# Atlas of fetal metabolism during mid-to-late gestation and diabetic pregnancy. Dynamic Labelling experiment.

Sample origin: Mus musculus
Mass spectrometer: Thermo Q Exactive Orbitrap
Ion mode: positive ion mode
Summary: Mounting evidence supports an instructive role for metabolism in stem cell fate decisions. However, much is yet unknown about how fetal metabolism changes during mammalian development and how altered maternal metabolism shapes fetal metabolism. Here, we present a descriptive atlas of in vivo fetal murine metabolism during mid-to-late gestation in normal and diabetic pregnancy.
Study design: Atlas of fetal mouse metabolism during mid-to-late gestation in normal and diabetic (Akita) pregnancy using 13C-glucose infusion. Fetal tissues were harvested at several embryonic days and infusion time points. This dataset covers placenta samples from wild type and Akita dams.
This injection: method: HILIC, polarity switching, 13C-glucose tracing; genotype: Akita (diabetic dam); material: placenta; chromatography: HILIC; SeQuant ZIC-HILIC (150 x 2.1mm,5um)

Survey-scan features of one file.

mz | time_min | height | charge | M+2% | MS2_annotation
95.0858 | 0.30 | 1.0e5 | - | - | C7H11+
95.0858 | 0.93 | 1.1e5 | - | - | C7H11+
171.1124 | 0.98 | 2.5e5 | - | - | C8H15N2O2+
114.0913 | 1.10 | 1.9e5 | - | - |
504.3222 | 1.55 | 2.3e6 | - | - |
385.2725 | 1.55 | 3.1e5 | - | - | C25H37O3+
884.5407 | 1.55 | 2.6e5 | 1 | - |
234.0764 | 1.60 | 5.4e5 | 1 | 4 |
663.4517 | 1.70 | 2.7e5 | - | - |
768.5508 | 1.70 | 2.0e5 | - | - |
282.2781 | 1.75 | 9.4e8 | 1 | 2 |
563.5491 | 1.75 | 1.8e8 | 1 | 8 |
561.5336 | 1.75 | 4.0e7 | 1 | - |
284.2936 | 1.75 | 3.6e7 | 1 | 2 |
265.2519 | 1.75 | 2.6e7 | 1 | 1 | C18H33O+
247.2414 | 1.75 | 9.6e6 | 1 | - | C18H31+
310.3091 | 1.75 | 5.0e6 | 1 | - |
198.1848 | 1.75 | 3.2e6 | 1 | - |
212.2003 | 1.75 | 2.3e6 | - | - |
156.1379 | 1.75 | 2.1e6 | - | - |
806.5666 | 1.75 | 2.1e6 | 1 | - |
226.2160 | 1.75 | 2.1e6 | - | - |
591.5802 | 1.75 | 2.0e6 | 1 | - |
70.5688 | 1.75 | 1.7e6 | - | - |
149.1322 | 1.75 | 1.6e6 | - | - |
109.1012 | 1.75 | 1.6e6 | 1 | - |
240.2315 | 1.75 | 1.5e6 | 1 | - |
135.1165 | 1.75 | 1.5e6 | - | - |
808.5813 | 1.75 | 1.4e6 | 1 | - |
312.3245 | 1.75 | 1.2e6 | 1 | - |
83.0849 | 1.75 | 1.1e6 | - | - |
304.2602 | 1.75 | 1.1e6 | - | - |
210.1847 | 1.75 | 9.7e5 | - | - |
71.0852 | 1.75 | 8.9e5 | - | - |
302.2438 | 1.75 | 7.3e5 | - | - |
170.1171 | 1.75 | 7.2e5 | - | - |
177.1633 | 1.75 | 7.1e5 | - | - |
167.1426 | 1.75 | 6.7e5 | - | - |
179.1789 | 1.75 | 6.7e5 | - | - |
780.5511 | 1.75 | 6.4e5 | 1 | - |
153.1269 | 1.75 | 6.0e5 | - | - |
181.1583 | 1.75 | 5.9e5 | - | - |
593.5967 | 1.75 | 5.6e5 | - | - |
191.1789 | 1.75 | 5.3e5 | - | - |
111.0804 | 1.75 | 5.2e5 | - | - |
137.1321 | 1.75 | 5.1e5 | - | - |
125.0958 | 1.75 | 5.1e5 | - | - |
133.1008 | 1.75 | 4.7e5 | - | - |
100.0757 | 1.75 | 4.6e5 | - | - |
153.0906 | 1.75 | 4.6e5 | - | - |
147.1163 | 1.75 | 4.5e5 | - | - |
175.1477 | 1.75 | 4.2e5 | - | - |
325.3201 | 1.75 | 3.9e5 | - | - |
766.5722 | 1.75 | 3.8e5 | - | - |
140.8854 | 1.75 | 3.8e5 | - | - |
188.1276 | 1.75 | 3.5e5 | - | - |
830.5654 | 1.75 | 3.5e5 | - | - |
338.3404 | 1.75 | 3.4e5 | - | - |
832.5809 | 1.75 | 3.4e5 | 1 | - |
119.0854 | 1.75 | 2.8e5 | - | - |
135.0801 | 1.75 | 2.8e5 | - | - |
207.1740 | 1.75 | 2.3e5 | - | - |
209.1894 | 1.75 | 2.3e5 | - | - |
179.1426 | 1.75 | 2.3e5 | - | - |
756.5509 | 1.75 | 2.2e5 | 1 | - |
238.2159 | 1.75 | 2.2e5 | - | - |
85.1004 | 1.75 | 2.1e5 | - | - |
111.1168 | 1.75 | 2.0e5 | - | - |
165.1269 | 1.75 | 1.8e5 | - | - |
790.5726 | 1.75 | 1.5e5 | - | - |
97.1014 | 1.75 | 1.5e5 | - | - |
84.2843 | 1.75 | 1.5e5 | - | - |
299.2571 | 1.75 | 1.4e5 | - | - |
280.2629 | 1.80 | 1.7e8 | 1 | 3 |
256.2628 | 1.80 | 5.6e7 | 1 | 2 |
263.2363 | 1.80 | 2.7e7 | 1 | - | C18H31O+
537.5336 | 1.80 | 1.9e7 | 1 | 6 | C34H69N2O2+
278.2473 | 1.80 | 8.4e6 | 1 | 12 |
245.2257 | 1.80 | 7.3e6 | 1 | - |
296.2572 | 1.80 | 7.2e6 | 1 | - | C18H34NO2+
298.2730 | 1.80 | 6.4e6 | 1 | - |
782.5666 | 1.80 | 5.3e6 | 1 | - |
320.2547 | 1.80 | 4.1e6 | 1 | - |
758.5668 | 1.80 | 3.9e6 | 1 | - | PC 34:2, C42H80NO8P [M+H]+
559.5182 | 1.80 | 2.9e6 | 1 | - |
810.5979 | 1.80 | 2.8e6 | 1 | 16 | PC 38:4, C46H84NO8P [M+H]+
184.1691 | 1.80 | 2.7e6 | 1 | - |
170.1535 | 1.80 | 2.4e6 | 1 | - |
294.2415 | 1.80 | 2.2e6 | 1 | - |
387.1790 | 1.80 | 2.0e6 | 1 | - |
535.5180 | 1.80 | 1.9e6 | 1 | - |
786.5978 | 1.80 | 1.9e6 | 1 | 21 |
318.2394 | 1.80 | 1.9e6 | - | - |
760.5815 | 1.80 | 1.8e6 | 1 | 18 |
142.1223 | 1.80 | 1.7e6 | - | - |
118.0650 | 1.80 | 1.5e6 | - | - |
261.2209 | 1.80 | 1.4e6 | - | - |
509.5032 | 1.80 | 1.2e6 | 1 | - |
163.1476 | 1.80 | 1.1e6 | - | - |
563.5950 | 1.80 | 1.0e6 | - | - |
